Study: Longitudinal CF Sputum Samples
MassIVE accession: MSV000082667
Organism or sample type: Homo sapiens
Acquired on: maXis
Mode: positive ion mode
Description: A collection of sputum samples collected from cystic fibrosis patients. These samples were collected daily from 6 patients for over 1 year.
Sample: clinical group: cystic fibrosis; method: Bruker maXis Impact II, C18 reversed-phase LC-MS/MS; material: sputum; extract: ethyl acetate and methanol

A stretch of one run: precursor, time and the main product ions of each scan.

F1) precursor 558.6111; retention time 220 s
Mass:
70.0597,84.0399,101.0692,110.0676,146.0577,159.0895,188.0689,189.0736,205.0966,255.1079,272.1357,367.2009,465.7553,530.2764,530.7803,544.2739,544.7831,552.7846
rel_int:
37,21,23,39,33,25,100,19,21,31,20,19,25,28,21,49,20,23

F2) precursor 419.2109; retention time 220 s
Mass:
70.0597,84.0396,101.0688,110.0668,115.0822,130.0622,146.0576,159.0894,170.0598,188.0701,189.0719,226.1178,235.1196,255.1075,272.1285,325.2079,353.1973,367.1973
rel_int:
49,37,14,61,23,12,34,38,15,100,13,14,12,37,13,13,20,22

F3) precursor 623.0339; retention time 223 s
Mass:
70.0598,84.0767,86.0912,129.0949,136.0719,269.9357,289.9482,331.9569,393.9747,413.9838,415.9645,455.9879,457.9933,475.9881,477.9872,540.0084,558.0137,623.0326
rel_int:
14,12,11,9,10,13,12,16,37,10,15,15,10,10,31,100,46,64

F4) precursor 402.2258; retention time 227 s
Mass:
70.0598,86.0916,98.0516,110.0681,112.0841,120.0769,173.1269,185.1009,195.1135,201.1179,203.0999,237.1320,254.1627,259.1532,350.1740,356.2073,373.2366,384.2066
rel_int:
10,48,7,20,9,21,100,32,16,9,30,22,45,10,12,8,13,16

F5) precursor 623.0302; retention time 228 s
Mass:
84.0778,110.0655,129.0988,240.1305,284.1246,287.9507,331.9561,391.9753,393.9672,394.9655,413.9781,415.9758,455.9861,475.9965,477.9889,540.0090,558.0159,623.0342
rel_int:
14,18,25,10,12,12,16,10,22,12,14,18,31,24,50,100,22,79

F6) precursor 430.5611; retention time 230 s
Mass:
70.0588,74.0546,84.0390,102.0512,110.0680,111.0703,120.0775,141.0988,169.0955,178.1315,209.1002,223.1550,224.1571,227.1152,251.1493,252.1523,270.1409,419.2370
rel_int:
15,8,10,9,100,10,65,22,35,12,9,43,12,35,30,8,10,7

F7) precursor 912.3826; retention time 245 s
Mass:
86.0902,157.0944,167.0806,185.0924,231.1687,244.0923,254.1131,266.1505,284.1598,327.1319,381.1799,398.2084,415.2564,426.1985,456.1736,555.2426,653.2433,670.2705
rel_int:
55,26,49,54,29,39,31,51,45,26,47,24,100,54,29,84,26,38

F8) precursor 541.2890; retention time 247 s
Mass:
70.0601,110.0677,120.0770,138.0641,141.0991,169.0953,178.1313,189.1241,223.1541,224.1583,231.1126,251.1499,252.1514,286.1766,298.1409,419.2414,445.2104,528.2448
rel_int:
38,65,59,10,61,69,21,11,100,12,18,70,11,49,45,16,17,10

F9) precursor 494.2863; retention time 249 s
Mass:
84.0760,86.0914,101.0679,110.0673,120.0787,129.0991,130.0603,141.1013,145.0947,159.0891,160.0939,170.0593,173.0899,186.1223,227.0804,355.1761,372.2011,471.2701
rel_int:
31,55,18,16,16,73,17,23,100,74,16,20,58,51,13,18,18,14

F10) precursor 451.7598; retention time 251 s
Mass:
70.0597,86.0917,128.1011,157.0956,173.1262,174.1299,185.1014,194.1262,195.1114,212.1367,237.1359,254.1608,255.1617,259.1559,302.1736,373.2371,384.2054,401.2283
rel_int:
16,39,9,7,100,9,23,8,13,9,34,56,15,8,11,12,10,24

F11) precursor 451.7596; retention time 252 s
Mass:
70.0599,86.0918,113.0675,120.0779,128.1042,173.1270,174.1306,185.1006,195.1113,201.1210,237.1342,254.1610,255.1635,259.1558,302.1705,373.2373,384.2052,401.2300
rel_int:
17,40,8,9,9,100,8,23,8,7,25,44,6,10,13,13,9,16

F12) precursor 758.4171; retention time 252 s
Mass:
70.0599,72.0759,86.0914,173.0896,185.1655,187.1066,188.1078,199.1094,201.0834,215.1413,288.1196,288.1565,300.1527,339.1289,357.1402,383.2299,470.2259,527.3209
rel_int:
9,4,8,4,4,100,12,4,9,4,4,15,5,4,6,4,4,5

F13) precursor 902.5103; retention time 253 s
Mass:
187.1074,237.1330,302.1719,384.2001,438.2749,449.2405,454.2829,573.3499,702.4008,803.4455,902.5078
rel_int:
3,6,3,4,3,7,4,4,3,8,100

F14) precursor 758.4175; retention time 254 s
Mass:
70.0599,86.0912,120.0776,129.0990,171.1112,173.0897,187.1067,188.1084,201.0851,215.1373,288.1563,339.1305,345.1746,357.1379,428.2535,460.2472,529.3009,628.3655
rel_int:
10,14,5,5,5,11,100,18,5,4,19,5,4,5,5,4,6,5

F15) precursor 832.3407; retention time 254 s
Mass:
70.0605,72.0764,86.0920,229.1538,230.1577,244.0938,340.1567,359.1271,409.1696,410.1722,426.1940,442.1589,454.1963,541.2268,583.2430,639.2089,681.2396,698.2594
rel_int:
5,5,6,100,18,6,8,7,11,4,5,6,5,10,9,4,4,6

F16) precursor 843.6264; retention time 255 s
Mass:
70.0603,84.0390,86.0916,87.0941,101.0657,112.0828,115.0825,120.0789,130.0620,136.0715,141.0985,159.0899,160.0924,170.0592,186.0882,191.1195,229.1563,843.6273
rel_int:
58,12,63,10,11,36,28,73,36,57,25,94,17,12,9,13,9,100

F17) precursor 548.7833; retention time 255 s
Mass:
70.0608,72.0757,110.0664,120.0780,125.0679,136.0721,159.0882,187.1445,230.1164,235.1435,253.0927,256.1437,263.1375,280.1416,284.1385,369.1891,404.2213,417.7182
rel_int:
12,14,18,15,24,100,27,14,8,31,7,29,14,7,11,10,12,17

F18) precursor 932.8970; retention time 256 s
Mass:
70.0609,86.0919,157.0931,167.0796,185.0899,244.0935,245.1853,254.1131,272.1256,280.1654,298.1759,339.1673,408.1876,429.2730,430.2744,453.2101,516.3047,582.2521
rel_int:
24,72,24,49,44,27,47,35,24,31,27,42,23,100,25,34,31,35

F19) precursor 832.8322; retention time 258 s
Mass:
86.0917,229.1548,230.1573,245.0746,340.1495,412.1858,425.1293,442.1587,455.1775,524.2007,541.2285,542.2325,584.2347,656.2540,699.2469,700.2330,755.3190,798.3118
rel_int:
6,100,12,9,5,4,4,6,9,4,13,6,5,4,7,5,4,4

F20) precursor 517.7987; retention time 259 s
Mass:
72.0752,84.0397,84.0758,86.0911,90.0503,102.0509,120.0770,121.0787,129.0987,173.1271,174.1283,177.1012,201.0865,201.1221,228.1336,228.1705,370.2435,499.3222
rel_int:
9,27,31,19,13,31,100,10,49,99,13,15,47,44,12,13,12,10

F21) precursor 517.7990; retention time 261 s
Mass:
84.0395,84.0755,86.0924,90.0513,102.0511,120.0770,129.0989,155.0823,173.1270,174.1333,177.1002,201.0850,201.1231,228.1357,228.1708,231.1463,370.2448,481.3118
rel_int:
22,32,21,13,37,100,36,7,70,8,14,47,39,8,13,7,7,7

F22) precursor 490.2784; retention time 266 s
Mass:
72.0760,84.0767,86.0919,118.0826,120.0762,129.0984,159.1107,173.1271,174.1306,201.1210,205.1174,209.0895,226.1180,233.1650,244.1288,261.1583,316.1541,391.2015
rel_int:
18,18,48,30,16,67,22,100,13,21,32,11,23,18,29,17,11,14

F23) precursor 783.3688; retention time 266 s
Mass:
101.0661,120.0803,183.1482,184.1497,205.0960,211.1439,241.0811,258.1107,318.1797,341.1483,369.1401,370.1446,415.2345,416.2373,421.1732,466.1926,467.2000,551.2803
rel_int:
8,9,84,14,11,43,11,11,15,13,100,16,57,16,8,38,11,11

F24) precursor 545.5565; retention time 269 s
Mass:
84.0765,86.0906,110.0680,129.0992,130.0606,159.0898,160.0935,166.0594,170.0589,186.1212,199.1057,209.1386,220.1082,227.1031,237.1351,251.1498,350.2186,451.2698
rel_int:
39,30,32,100,21,78,21,40,20,35,21,28,34,19,76,22,36,24

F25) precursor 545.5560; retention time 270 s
Mass:
84.0765,86.0914,110.0667,129.0986,132.0790,159.0890,160.0909,166.0590,170.0583,186.1229,209.1391,220.1079,223.1559,227.1008,237.1342,285.1927,350.2193,451.2686
rel_int:
32,34,59,77,20,79,15,50,19,32,22,32,21,18,100,17,33,23

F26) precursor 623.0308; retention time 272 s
Mass:
84.0759,86.0899,110.0681,120.0734,129.0965,159.0893,181.0533,229.1225,237.1326,393.9716,413.9759,455.9955,475.9921,477.9880,540.0082,541.0116,558.0143,623.0306
rel_int:
15,25,11,12,28,12,9,9,10,28,21,18,21,19,100,15,38,78

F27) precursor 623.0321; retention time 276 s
Mass:
110.0696,120.0765,125.9882,129.1004,323.1439,351.9600,393.9557,413.9806,415.9721,424.4609,455.9857,457.9920,475.9940,477.9957,478.9810,540.0106,558.0123,623.0383
rel_int:
12,15,13,15,13,12,15,24,22,12,16,15,29,40,15,100,36,68

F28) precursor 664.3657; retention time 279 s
Mass:
72.0751,86.0904,102.0511,120.0779,181.0591,199.0700,201.0845,217.0808,218.0841,231.1677,244.0918,245.0773,246.0796,310.1837,315.1321,315.1687,557.3788,558.3772
rel_int:
11,10,8,12,13,15,8,77,12,11,14,100,12,17,15,7,23,6

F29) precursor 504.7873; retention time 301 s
Mass:
72.0753,84.0765,86.0922,116.0693,120.0782,129.0989,130.1021,143.0797,159.1103,161.0900,173.1271,175.1164,187.1064,201.1217,216.1351,226.1180,244.1305,270.1449
rel_int:
31,42,44,14,21,100,13,12,39,18,78,19,16,21,18,23,30,16

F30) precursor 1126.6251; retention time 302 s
Mass:
237.1326,384.2079,449.2521,678.3831,685.3658,1126.6260
rel_int:
3,4,2,2,2,100

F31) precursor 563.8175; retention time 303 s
Mass:
70.0597,86.0916,115.0843,120.0771,173.1270,185.1033,197.1290,225.1231,237.1338,254.1596,259.1559,302.1688,312.1560,373.2359,384.2027,401.2292,449.2410,557.3237
rel_int:
26,100,19,26,50,52,70,34,89,85,21,51,29,30,44,35,20,21

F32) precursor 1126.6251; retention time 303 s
Mass:
237.1315,797.4662,1027.5565,1126.6217
rel_int:
4,3,3,100

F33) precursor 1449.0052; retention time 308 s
Mass:
420.2217,438.2376,535.2885,536.2833,586.3323,614.3329,615.3467,632.3432,633.3528,729.3914,730.3987,731.3992,732.3738,876.4626
rel_int:
3,15,20,4,3,13,3,16,5,100,39,10,3,7

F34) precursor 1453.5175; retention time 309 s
Mass:
167.1164,264.1675,420.2197,438.2342,517.2816,535.2866,536.2906,614.3333,615.3307,632.3429,633.3409,634.3419,729.3923,730.3960,731.3970,732.4012,876.4622,877.4567
rel_int:
5,4,5,13,6,27,6,17,9,24,9,6,100,56,15,7,6,5

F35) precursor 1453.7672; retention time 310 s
Mass:
126.0510,420.2210,438.2342,439.2399,535.2881,536.2877,614.3305,615.3417,632.3436,633.3508,634.3361,729.3959,730.3972,731.3934,732.3727,732.4056,876.4622,877.4736
rel_int:
7,7,16,7,39,8,15,10,20,14,6,100,61,15,7,9,8,9

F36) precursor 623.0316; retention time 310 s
Mass:
84.0786,110.0686,187.1386,274.9309,289.9492,353.9554,393.9698,413.9764,455.9867,475.9981,477.9878,540.0090,558.0113,559.0170,623.0319
rel_int:
13,13,13,13,17,14,29,22,31,25,35,96,50,15,100

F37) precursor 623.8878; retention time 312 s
Mass:
393.9728,457.9818,475.9926,477.9908,540.0069,558.0180,622.0298
rel_int:
5,3,4,5,14,5,100

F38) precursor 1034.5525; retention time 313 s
Mass:
86.0917,199.1798,215.1385,216.1413,227.1746,230.0713,287.0968,326.1733,343.1647,411.2245,456.2484,457.2491,486.2535,524.3058,541.3356,569.3327,700.3843,799.4483
rel_int:
15,21,100,11,13,10,7,7,19,6,21,7,7,7,6,14,7,6

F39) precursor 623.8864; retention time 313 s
Mass:
86.0916,129.0994,187.1434,226.1594,393.9671,413.9800,415.9733,475.9880,477.9873,540.0070,558.0180,622.0291
rel_int:
6,4,5,4,5,7,5,3,8,19,8,100

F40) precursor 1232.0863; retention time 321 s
Mass:
136.0715,213.0844,235.1415,263.1363,284.1303,385.1800,401.2041,402.2083,403.2150,502.2546,589.2840,750.3364,841.9073,1101.0076
rel_int:
12,5,14,7,16,5,100,18,5,13,7,6,6,7

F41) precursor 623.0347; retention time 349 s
Mass:
86.0947,137.0543,172.0541,331.9526,393.9692,413.9718,457.9838,475.9978,477.9957,540.0060,558.0146,623.0320
rel_int:
14,13,10,11,28,20,12,16,29,100,44,80

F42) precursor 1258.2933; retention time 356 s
Mass:
136.0732,213.0847,245.0756,284.1275,304.1530,314.1387,385.1810,401.2046,402.2062,502.2533,553.2646,589.2874,590.2874,606.3351,655.3776,704.8947,705.3973
rel_int:
6,11,5,20,5,6,5,100,15,24,5,5,6,4,7,5,4

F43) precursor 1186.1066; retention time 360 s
Mass:
120.0759,189.1230,213.0854,237.1376,238.1355,284.1222,350.2211,383.1932,401.2049,402.2068,403.1999,433.2452,451.2698,502.2497,503.2554,589.2704,738.9102,757.4565
rel_int:
7,5,28,26,6,27,15,6,100,24,8,7,11,23,7,7,6,5

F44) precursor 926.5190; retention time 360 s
Mass:
677.9768,789.9880,922.0078,923.0123,924.0082
rel_int:
8,10,100,52,14

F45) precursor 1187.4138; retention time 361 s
Mass:
159.0844,183.1117,213.0864,220.1080,237.1318,284.1232,285.1246,314.1322,350.2199,383.1932,401.2046,402.2115,451.2676,502.2527,503.2601,553.2616,589.2825,590.2832
rel_int:
7,6,36,10,14,42,6,7,15,15,100,26,14,29,6,6,7,7

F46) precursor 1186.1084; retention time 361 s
Mass:
86.0918,136.0720,159.0887,166.0587,173.0910,185.0931,213.0850,220.1086,237.1330,284.1240,286.1778,314.1364,350.2182,383.1967,401.2043,402.2064,403.2152,502.2554
rel_int:
10,6,8,8,7,10,31,7,21,29,16,9,12,11,100,20,7,23

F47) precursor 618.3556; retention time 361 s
Mass:
120.0770,185.1517,234.1290,331.9575,413.9765,415.9803,455.9932,475.9995,477.9963,540.0035,558.0159
rel_int:
30,23,33,28,25,24,25,29,68,100,37

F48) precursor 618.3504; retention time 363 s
Mass:
123.0415,125.9876,292.9236,413.9787,415.9753,455.9857,475.9898,477.9902,540.0071,541.0118,558.0217
rel_int:
28,19,26,27,23,24,27,45,100,23,46

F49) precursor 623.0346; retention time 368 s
Mass:
329.9653,393.9693,413.9801,415.9785,455.9862,476.0002,477.9893,540.0074,558.0133,559.0214,623.0386
rel_int:
14,23,29,18,33,32,42,100,51,14,91

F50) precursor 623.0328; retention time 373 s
Mass:
125.9911,193.0807,267.1220,329.9542,331.9524,353.9616,393.9749,415.9709,455.9905,475.9929,477.9896,540.0052,541.0109,558.0148,623.0320
rel_int:
9,13,11,14,10,10,25,10,29,21,36,100,11,32,65

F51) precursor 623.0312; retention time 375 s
Mass:
123.0389,331.9481,351.9588,413.9708,455.9867,457.9915,475.9941,477.9890,540.0068,541.0003,558.0166,623.0318
rel_int:
22,33,15,34,27,17,52,67,100,17,47,94

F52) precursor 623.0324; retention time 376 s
Mass:
120.0791,125.9871,307.1544,351.9611,393.9683,395.9657,413.9742,415.9772,455.9782,457.9838,475.9913,477.9907,540.0043,541.0141,557.9857,623.0338
rel_int:
17,21,16,14,29,16,24,22,28,16,27,43,100,23,19,88

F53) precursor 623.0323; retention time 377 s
Mass:
137.0561,287.9499,331.9527,351.9634,393.9687,413.9741,415.9487,455.9883,475.9937,477.9859,540.0087,558.0091,623.0311
rel_int:
14,16,38,23,25,14,14,30,21,65,100,44,80

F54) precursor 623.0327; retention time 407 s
Mass:
123.0400,137.0564,237.1053,287.9452,311.9493,323.1525,335.2213,369.1863,393.9673,413.9734,415.9770,455.9899,457.9862,475.9997,477.9925,540.0088,558.0170,623.0339
rel_int:
12,14,10,10,13,11,11,15,22,13,37,15,17,21,33,99,30,100

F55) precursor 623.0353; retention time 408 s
Mass:
251.0889,332.9645,353.9543,393.9682,413.9753,455.9816,477.9869,540.0036,541.0160,558.0162,623.0369
rel_int:
11,13,13,23,16,19,27,100,14,32,86

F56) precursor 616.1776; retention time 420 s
Mass:
123.0400,123.0775,137.0542,181.0822,241.0687,277.1393,279.0858,283.1121,555.1818,557.1619,558.1738,559.1765,614.1813,616.1794
rel_int:
5,4,4,6,5,4,4,4,4,64,21,4,6,100

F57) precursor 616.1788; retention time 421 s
Mass:
115.0726,123.0378,181.0811,197.0753,209.0751,253.1031,498.1499,499.1688,528.1279,555.1690,556.1740,557.1644,558.1683,559.1666,614.1790,616.1774
rel_int:
2,4,3,2,2,2,4,2,2,4,3,55,28,2,5,100

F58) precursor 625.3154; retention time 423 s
Mass:
123.0381,179.0685,269.9359,293.1328,323.1465,393.9782,455.9891,475.9963,477.9925,540.0005,541.0142,558.0186,622.0304,623.0331
rel_int:
4,3,4,3,8,5,4,8,10,13,3,5,100,17

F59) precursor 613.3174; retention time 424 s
Mass:
123.0384,123.0761,181.0811,193.0851,209.0762,223.0958,253.1051,293.1393,311.1438,353.1563,498.1461,555.1709,557.1619,558.1635,559.1702
rel_int:
6,4,10,6,5,7,6,5,6,5,10,15,100,33,5

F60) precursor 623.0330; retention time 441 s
Mass:
121.0606,123.0765,137.0628,193.0833,197.0775,237.1076,280.1180,309.1656,367.1756,393.9688,413.9662,455.9905,476.0022,477.9884,540.0079,558.0084,623.0343
rel_int:
15,25,16,16,13,18,16,15,13,32,18,27,25,59,100,27,70

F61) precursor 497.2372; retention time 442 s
Mass:
107.0809,121.0622,135.0782,139.0531,171.0796,179.0847,184.0719,185.0565,205.0646,251.1407,260.1192,265.1589,275.1435,276.1487,293.1546,295.1501,313.1598,361.1460
rel_int:
22,63,21,15,27,46,14,14,50,15,16,60,100,24,65,37,30,20

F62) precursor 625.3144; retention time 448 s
Mass:
99.0405,181.0856,195.0943,209.0723,251.1285,307.1492,309.1675,331.9494,351.9557,393.9685,414.9762,415.9784,475.9962,477.9854,540.0046,558.0187,622.0284,623.0298
rel_int:
4,7,4,5,6,5,4,6,5,6,5,5,4,15,12,10,100,21

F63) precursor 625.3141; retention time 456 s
Mass:
123.0385,123.0790,137.0535,194.0830,223.0952,251.1272,255.1154,269.9397,383.1756,413.9957,475.9938,477.9923,540.0059,541.0045,558.0079,622.0305,623.0304
rel_int:
7,6,7,5,7,5,6,6,4,5,8,15,24,4,6,100,17

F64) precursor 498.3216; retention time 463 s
Mass:
86.0928,88.0721,99.0378,104.1031,121.0591,123.0376,124.9960,153.0230,179.0635,181.0788,184.0721,197.0760,237.1116,253.1077,295.1164,313.2726,314.2749,496.3362
rel_int:
7,39,5,26,9,13,6,5,5,5,100,5,8,5,5,54,8,12

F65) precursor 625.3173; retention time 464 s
Mass:
111.0763,113.0568,123.0372,209.0769,221.1159,265.1033,311.9537,329.1627,333.9508,351.1777,393.9798,415.9689,475.9896,477.9973,540.0056,558.0065,622.0312,623.0366
rel_int:
4,4,13,4,4,5,3,4,4,4,7,7,4,9,21,6,100,18

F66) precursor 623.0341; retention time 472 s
Mass:
123.0377,137.0525,193.0817,209.0795,223.0907,293.1320,331.9568,351.9637,393.9674,395.9649,413.9848,476.0002,477.9904,478.9906,540.0092,558.0142,559.0196,623.0295
rel_int:
40,19,19,17,21,17,27,18,15,14,30,25,33,17,100,19,14,77

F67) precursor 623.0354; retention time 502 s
Mass:
95.0828,109.0983,197.0770,209.0725,235.1313,255.1217,269.9347,283.0137,393.9722,413.9788,455.9869,477.9897,540.0078,541.0120,558.0148,623.0354
rel_int:
16,18,22,16,17,15,16,27,23,21,42,35,100,16,52,78

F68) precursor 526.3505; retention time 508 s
Mass:
70.0598,86.0923,88.0353,88.0711,89.0747,95.0809,98.9812,104.1026,124.9938,155.0096,173.0176,184.0721,185.0763,341.3073,342.3071,354.3013,506.3614,524.3766
rel_int:
4,6,5,38,4,4,7,34,7,6,5,100,7,36,11,4,3,5

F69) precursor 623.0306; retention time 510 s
Mass:
123.0366,137.0539,193.0823,251.1208,277.1149,279.1225,293.1649,323.1451,331.9529,393.9740,413.9745,455.9900,457.9760,476.0027,477.9940,540.0071,558.0142,623.0348
rel_int:
26,16,16,14,14,15,14,16,18,15,17,20,13,25,39,100,24,73

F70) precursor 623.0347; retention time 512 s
Mass:
123.0392,137.0516,195.0972,209.0807,237.1133,255.1253,267.1238,309.1363,323.1504,351.1803,393.9669,475.9941,477.9901,540.0049,558.0178,623.0328
rel_int:
24,26,19,24,23,21,24,21,39,20,32,40,34,100,58,75

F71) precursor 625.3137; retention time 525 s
Mass:
123.0387,137.0517,191.0675,193.0827,209.0793,251.1223,253.1048,293.1724,323.1468,393.9691,415.9843,475.9922,477.9866,478.9938,540.0093,558.0164,622.0305,623.0286
rel_int:
7,6,5,5,5,5,7,6,5,7,7,10,12,7,21,9,100,15

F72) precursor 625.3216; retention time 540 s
Mass:
123.0393,123.0763,137.0548,193.0796,197.0817,311.1485,313.1650,323.1524,343.1761,367.1682,393.9730,455.9910,475.9945,477.9903,540.0017,558.0153,622.0302,623.0287
rel_int:
5,5,5,5,7,6,4,4,4,5,5,4,9,9,15,6,100,21

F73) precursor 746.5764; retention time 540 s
Mass:
123.0396,124.9967,137.0534,181.0782,184.0722,185.0720,195.1004,197.0771,223.0936,255.1166,293.1781,295.1485,363.2174,385.1873,387.1954,604.5413,605.5535,606.5500
rel_int:
9,8,9,15,100,7,9,5,7,6,6,6,6,8,6,6,31,8

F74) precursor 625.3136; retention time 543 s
Mass:
123.0406,123.0810,137.0543,165.0888,184.0710,185.9465,237.1122,253.1098,323.1436,351.1779,393.9716,455.9894,475.9912,477.9938,540.0056,558.0123,622.0323,623.0322
rel_int:
15,5,8,7,5,4,9,5,8,5,12,15,6,6,28,13,100,25
